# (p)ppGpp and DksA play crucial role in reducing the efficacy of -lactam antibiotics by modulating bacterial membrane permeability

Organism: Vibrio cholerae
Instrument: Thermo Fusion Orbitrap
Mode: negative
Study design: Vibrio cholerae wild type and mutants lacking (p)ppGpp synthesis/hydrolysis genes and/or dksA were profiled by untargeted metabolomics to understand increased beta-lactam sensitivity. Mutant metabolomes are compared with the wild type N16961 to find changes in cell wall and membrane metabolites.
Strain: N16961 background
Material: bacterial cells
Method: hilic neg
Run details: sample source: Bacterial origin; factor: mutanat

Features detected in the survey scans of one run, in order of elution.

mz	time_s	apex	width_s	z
136.9911	473	5.5e3	12	-
238.9167	473	5.4e3	34	-
169.0869	473	5.0e3	78	-
280.9085	473	4.7e3	80	-
96.9219	473	4.6e3	71	-
98.9667	474	4.7e4	35	-
157.0869	474	3.3e4	51	-
94.9249	474	2.6e4	110	-
374.2452	474	2.4e4	106	-
294.9605	474	1.8e4	240	-
256.8820	474	1.2e4	212	-
180.8399	474	1.0e4	25	-
435.2697	474	7.8e3	136	-
387.2755	474	6.8e3	247	-
354.9167	474	6.5e3	51	-
296.9527	474	6.4e3	27	-
312.9009	474	5.8e3	37	-
230.8976	474	5.6e3	53	-
580.8479	474	5.2e3	43	-
346.0560	474	4.8e3	35	-
278.9293	476	4.2e4	262	-
191.0197	476	1.5e4	113	-
220.8873	476	7.8e3	48	-
412.8178	476	6.1e3	71	-
113.0606	476	5.5e3	94	-
514.8761	476	5.3e3	85	-
134.0471	478	4.1e4	21	-
282.2522	478	7.8e3	177	-
436.8625	478	6.4e3	67	-
128.9594	478	6.0e3	179	-
556.8034	478	5.6e3	23	-
113.0242	480	9.7e3	62	-
146.0457	480	9.5e3	76	-
572.8348	480	6.4e3	50	-
264.9136	480	5.6e3	64	-
153.0304	480	5.4e3	48	-
176.8433	482	1.5e4	214	-
556.8866	482	1.1e4	53	-
294.8773	482	9.8e3	55	-
400.8675	482	6.8e3	60	-
494.8862	482	5.3e3	37	-
434.8647	483	1.3e4	51	-
270.2158	483	5.8e3	67	-
352.9192	485	1.5e4	58	-
88.0402	485	1.4e4	762	-
630.8194	485	7.8e3	30	-
143.9154	485	6.6e3	66	-
141.0920	485	5.6e3	133	-
590.8017	485	5.3e3	32	-
654.8640	485	5.2e3	62	-
470.8416	485	4.8e3	23	-
86.0245	485	4.8e3	71	-
133.0141	487	5.5e4	7	-
434.2663	487	2.6e4	228	-
154.0621	487	9.1e3	154	-
234.1581	487	7.3e3	48	-
280.9274	487	7.2e3	166	-
177.0920	487	6.3e3	106	-
474.8002	487	5.1e3	48	-
140.0352	487	5.0e3	92	-
248.8688	487	5.0e3	18	-
236.9186	489	2.3e4	113	-
450.8963	489	9.9e3	53	-
608.7728	489	6.3e3	51	-
592.7980	489	5.3e3	27	-
254.8848	490	3.0e4	267	-
376.9063	490	2.3e4	581	-
532.8420	490	1.0e4	78	-
318.8644	490	8.6e3	145	-
428.8491	490	6.5e3	51	-
388.8384	490	5.9e3	113	-
247.1705	492	1.7e4	320	-
232.9755	492	1.0e4	112	-
314.9058	492	8.0e3	97	-
452.8937	492	6.6e3	58	-
248.8115	492	5.0e3	14	-
173.1182	492	5.0e3	57	-
632.8169	492	5.0e3	83	-
352.2132	492	4.7e3	28	-
133.0141	494	5.5e4	16	1
338.9890	494	1.4e4	142	-
170.9021	494	7.3e3	32	-
412.8829	494	6.9e3	73	-
123.0086	494	5.8e3	182	-
134.8647	494	5.7e3	161	-
330.8720	494	4.9e3	53	-
164.0352	494	4.8e3	28	-
128.0352	496	1.6e4	759	-
328.8748	496	7.9e3	51	-
426.8519	496	6.3e3	58	-
534.8396	496	6.1e3	51	-
508.7974	496	5.9e3	12	-
606.7757	496	5.7e3	34	-
314.8407	496	5.6e3	80	-
548.8735	496	4.9e3	25	-
135.0307	496	4.9e3	9	-
98.9667	497	5.5e4	19	-
194.9466	497	1.3e4	177	-
212.8741	497	8.5e3	89	-
158.0821	497	5.4e3	127	-
410.8267	497	4.6e3	23	-
378.8857	499	6.8e3	57	-
248.8688	499	5.6e3	67	-
572.7774	501	6.4e3	43	-
161.9445	501	6.1e3	276	-
510.7947	501	5.2e3	89	-
588.8087	501	4.9e3	32	-
108.9018	503	3.9e4	44	-
310.8513	503	1.4e4	233	-
147.0297	503	5.1e3	152	-
312.9268	503	5.0e3	50	-
466.7870	503	4.9e3	34	-
131.0825	505	1.9e4	25	-
474.8834	505	1.3e4	253	-
191.1077	506	6.5e3	135	-
257.2400	506	5.4e3	21	-
406.9496	506	4.9e3	44	-
354.8412	506	4.8e3	55	-
242.9855	508	7.0e3	136	-
108.0215	508	5.5e3	14	-
486.8157	508	5.4e3	87	-
98.9667	510	5.3e4	11	-
490.8316	510	7.0e3	90	-
243.0754	512	3.5e4	12	-
227.1014	512	3.1e4	12	-
203.0569	512	1.6e4	14	-
178.8429	512	1.5e4	189	-
246.0499	512	1.1e4	12	-
230.0759	512	8.4e3	14	-
245.0546	512	7.9e3	11	-
166.0508	512	7.3e3	204	-
221.0279	512	7.2e3	9	-
205.0540	512	6.6e3	9	-
194.9058	512	4.8e3	14	-
134.0471	513	3.9e4	19	1
219.0309	513	1.9e4	14	-
178.8403	513	1.1e4	97	-
115.0035	513	9.2e3	119	-
180.8400	513	9.0e3	53	-
220.1469	513	5.6e3	19	-
227.9829	513	5.3e3	41	-
180.0877	515	6.6e3	274	-
100.0038	515	5.4e3	74	-
134.8945	517	3.0e4	42	-
247.0371	517	6.9e3	11	-
255.1077	519	6.6e3	12	-
271.0816	521	7.5e3	11	-
165.0192	522	2.5e4	734	-
354.8594	522	1.2e4	329	-
290.8613	522	6.2e3	94	-
134.0471	524	3.8e4	120	-
312.8488	524	6.4e3	142	-
133.0141	528	4.4e4	16	-
380.8895	528	5.9e3	73	-
151.0511	528	5.3e3	124	-
670.8379	528	5.1e3	53	-
135.0310	528	4.7e3	62	-
202.9604	528	4.6e3	87	-
442.8258	529	7.3e3	23	-
87.0449	529	6.7e3	133	-
492.7717	529	5.0e3	32	-
382.8866	529	4.9e3	34	-
334.8958	531	1.5e4	231	-
502.7245	531	5.3e3	42	-
304.8562	531	5.2e3	21	-
85.0293	531	5.0e3	89	-
306.8353	531	4.8e3	135	-
298.8806	531	4.7e3	43	-
115.0399	533	3.5e4	57	-
270.9161	533	1.3e4	191	-
272.9135	533	6.1e3	191	-
132.0202	533	5.5e3	60	-
452.8184	535	4.8e3	46	-
114.0559	536	5.3e3	277	-
98.9667	538	5.2e4	34	-
171.1026	538	3.3e4	120	-
344.8487	538	8.6e3	117	-
392.7971	538	5.9e3	237	-
304.7730	538	4.9e3	30	-
210.9316	538	4.8e3	135	-
173.0819	538	4.6e3	76	-
157.1233	540	3.2e4	302	-
490.7741	540	6.4e3	194	-
157.0517	540	5.3e3	9	-
606.7774	540	5.3e3	44	-
312.1723	542	6.8e3	103	-
566.7044	542	4.8e3	65	-
326.1109	542	4.8e3	175	-
452.8365	544	9.2e3	161	-
108.9018	545	5.2e4	51	-
133.0141	545	4.1e4	119	-
466.8702	545	1.1e4	96	-
99.0450	545	4.8e3	44	-
158.1266	545	4.6e3	16	-
272.8381	547	7.6e3	19	-
476.8626	547	5.8e3	180	-
306.7700	547	5.8e3	12	-
232.8374	552	7.6e3	124	-
136.9910	552	5.3e3	194	-
98.9667	556	5.2e4	7	-
117.9546	556	5.3e3	224	-
264.9135	558	7.0e3	30	-
312.9268	558	4.8e3	30	-
246.8716	559	7.1e3	246	-
269.2488	559	7.1e3	80	-
155.0712	559	6.4e3	37	-
354.8412	559	5.6e3	76	-
404.8124	559	5.0e3	55	-
506.8054	561	8.0e3	158	-
484.8419	561	4.8e3	35	-
135.0310	563	5.3e3	53	-
428.8569	565	5.6e3	254	-
348.7863	565	4.6e3	9	-
180.8400	567	9.9e3	78	-
339.2002	567	6.1e3	106	-
121.0391	567	5.8e3	253	-
384.7839	567	5.3e3	101	-
368.8932	568	1.4e4	483	-
185.1546	568	6.2e3	235	-
648.7909	568	5.2e3	81	-
141.0555	568	5.1e3	108	-
115.0399	570	3.4e4	7	-
236.9714	570	6.4e3	149	-
279.2332	570	5.8e3	228	-
426.7942	572	7.3e3	126	-
416.8413	572	6.8e3	157	-
122.0358	572	6.5e3	236	-
238.8011	572	5.0e3	18	-
114.9801	574	2.3e4	449	-
241.1810	574	6.8e3	76	-
338.7755	574	4.8e3	21	-
240.7982	574	4.7e3	23	-
106.0409	575	1.9e4	156	-
116.0715	575	1.6e4	739	-
450.8386	577	1.3e4	400	-
452.8183	577	4.8e3	53	-
115.0399	579	3.3e4	16	-
215.0328	582	5.0e3	140	-
670.8376	582	4.6e3	25	-
130.0872	584	1.8e4	744	-
230.8403	584	1.1e4	172	-
572.8605	584	9.9e3	196	-
112.0402	584	5.5e3	122	-
352.2132	584	4.9e3	133	-
352.8619	586	2.4e4	495	-
164.0208	586	6.6e3	312	-
352.9971	586	5.0e3	115	-
111.0086	588	5.3e3	182	-
98.9667	590	5.2e4	55	-
225.1861	590	6.3e3	28	-
460.7973	590	4.9e3	42	-
312.9268	590	4.6e3	34	-
548.8158	591	1.2e4	339	-
334.8384	591	1.1e4	168	-
432.8728	591	8.9e3	170	-
490.9148	591	8.5e3	166	-
530.8500	591	6.2e3	307	-
378.9045	597	6.0e3	260	-
172.1059	597	4.9e3	34	-
232.9791	598	5.4e3	90	-
624.7464	598	5.3e3	71	-
108.9018	600	5.4e4	76	-
83.0249	600	3.3e4	170	-
370.8907	600	7.8e3	111	-
136.9225	600	5.8e3	143	-
372.8312	600	5.7e3	76	-
96.9599	600	5.5e3	365	-
123.0198	600	4.8e3	161	-
158.9700	602	3.3e4	152	-
139.0229	602	1.7e4	253	-
228.8481	602	1.1e4	290	-
330.8798	602	6.9e3	163	-
113.0606	602	5.4e3	215	-
162.9398	602	5.2e3	309	-
310.7939	602	4.9e3	53	-
240.7983	602	4.8e3	28	-
187.0098	602	4.7e3	18	-
129.0556	604	3.7e4	189	-
171.1026	604	3.5e4	78	-
199.0976	604	4.9e3	42	-
524.7715	605	7.5e3	113	-
158.0821	605	5.8e3	39	-
640.7201	605	5.0e3	19	-
130.9571	605	4.6e3	136	-
265.1481	609	5.6e3	265	-
410.7685	609	4.8e3	32	-
115.0399	611	3.9e4	53	-
526.7690	611	9.0e3	177	-
143.9784	611	5.5e3	23	-
320.7469	611	5.4e3	108	-
213.1860	613	5.3e3	256	-
134.0358	613	5.0e3	85	-
127.0763	613	4.8e3	25	-
550.8137	614	9.1e3	53	-
468.8681	614	6.6e3	19	-
662.7672	614	6.4e3	497	-
648.7909	614	6.0e3	106	-
87.0198	614	4.8e3	113	-
159.9652	616	1.2e4	393	-
157.9941	618	5.1e4	138	-
134.9444	618	5.4e3	35	-
173.1182	621	5.0e3	124	-
160.9493	623	1.5e4	334	-
304.8562	623	4.8e3	39	-
311.1688	625	3.3e4	376	-
130.0409	625	5.2e3	16	-
220.7929	625	4.7e3	21	-
330.8147	629	1.0e4	214	-
514.8185	630	5.9e3	217	-
153.0304	632	6.4e3	429	-
125.8994	632	5.2e3	39	-
386.7814	636	5.3e3	50	-
470.7900	636	4.6e3	16	-
101.0242	637	5.4e4	67	-
127.0011	637	4.4e4	25	-
136.9414	639	5.7e3	185	-
125.9000	639	5.4e3	37	-
143.9784	639	4.7e3	27	-
402.7556	639	4.6e3	37	-
98.9667	641	5.4e4	35	-
294.9032	641	5.0e4	739	-
325.1845	641	2.5e4	325	-
109.0406	641	1.8e4	193	-
184.9942	641	5.2e3	42	-
654.8636	641	4.6e3	23	-
254.8907	643	7.2e3	30	-
154.9472	643	4.7e3	163	-
134.0471	644	3.2e4	11	-
176.9810	644	4.9e3	32	-
404.8123	646	5.5e3	86	-
406.9495	646	5.0e3	90	-
566.7042	646	4.8e3	53	-
322.7441	648	5.9e3	405	-
612.7957	648	4.8e3	28	-
304.8562	650	5.4e3	137	-
180.8399	652	8.1e3	24	-
85.0293	652	5.3e3	220	-
147.0297	652	4.9e3	39	-
482.7610	652	4.7e3	193	-
400.7579	653	5.2e3	189	-
426.8518	653	5.1e3	12	-
158.9700	655	3.4e4	74	-
428.7918	655	8.0e3	196	-
112.0232	655	6.4e3	56	-
408.8284	657	9.9e3	216	-
135.0310	657	5.5e3	41	-
622.7497	659	6.2e3	51	-
173.1182	659	5.4e3	181	-
670.8379	660	5.8e3	183	-
630.8197	660	4.8e3	79	-
139.0512	662	4.9e3	62	-
646.7933	664	8.2e3	56	-
506.7481	664	6.8e3	136	-
151.0512	664	6.3e3	123	-
352.8678	664	5.4e3	386	-
108.0215	664	4.8e3	30	-
115.0399	666	3.5e4	17	-
152.0464	666	5.1e3	23	-
418.7813	666	4.8e3	17	-
157.0869	667	3.5e4	221	-
135.0309	669	4.7e3	42	-
127.0011	671	4.5e4	42	-
171.1026	671	3.5e4	51	-
236.8613	671	9.7e3	267	-
147.0298	671	5.1e3	74	-
154.9472	671	5.1e3	67	-
410.8263	671	4.9e3	205	-
221.0668	671	4.7e3	30	-
424.8024	672	9.7e3	47	-
348.7863	674	5.8e3	106	-
134.0358	674	4.9e3	234	-
139.0511	674	4.9e3	62	-
125.8998	676	4.7e3	11	-
522.7795	678	4.8e3	113	-
558.8922	678	4.8e3	21	-
127.0763	679	5.2e3	90	-
110.8988	683	4.1e4	120	-
115.0399	683	4.0e4	23	-
134.0471	683	3.5e4	44	-
280.8876	683	7.2e3	67	-
215.0328	683	5.8e3	83	-
107.0249	685	6.8e3	122	-
148.0515	685	6.0e3	38	-
326.1109	685	5.7e3	104	-
606.7781	685	4.7e3	21	-
396.8577	686	5.7e3	58	-
326.1879	686	5.3e3	242	-
158.1266	686	5.0e3	14	-
125.8995	686	4.8e3	21	-
123.9019	688	1.2e4	164	-
686.8117	688	4.8e3	97	-
98.9667	692	5.5e4	51	-
83.0249	692	3.4e4	86	-
143.0712	694	3.7e4	129	1
127.0011	695	3.7e4	11	-
372.8127	695	6.2e3	390	-
392.9378	697	1.3e4	365	-
119.0249	697	6.4e3	115	-
194.9556	697	4.8e3	58	-
125.8999	697	4.7e3	23	-
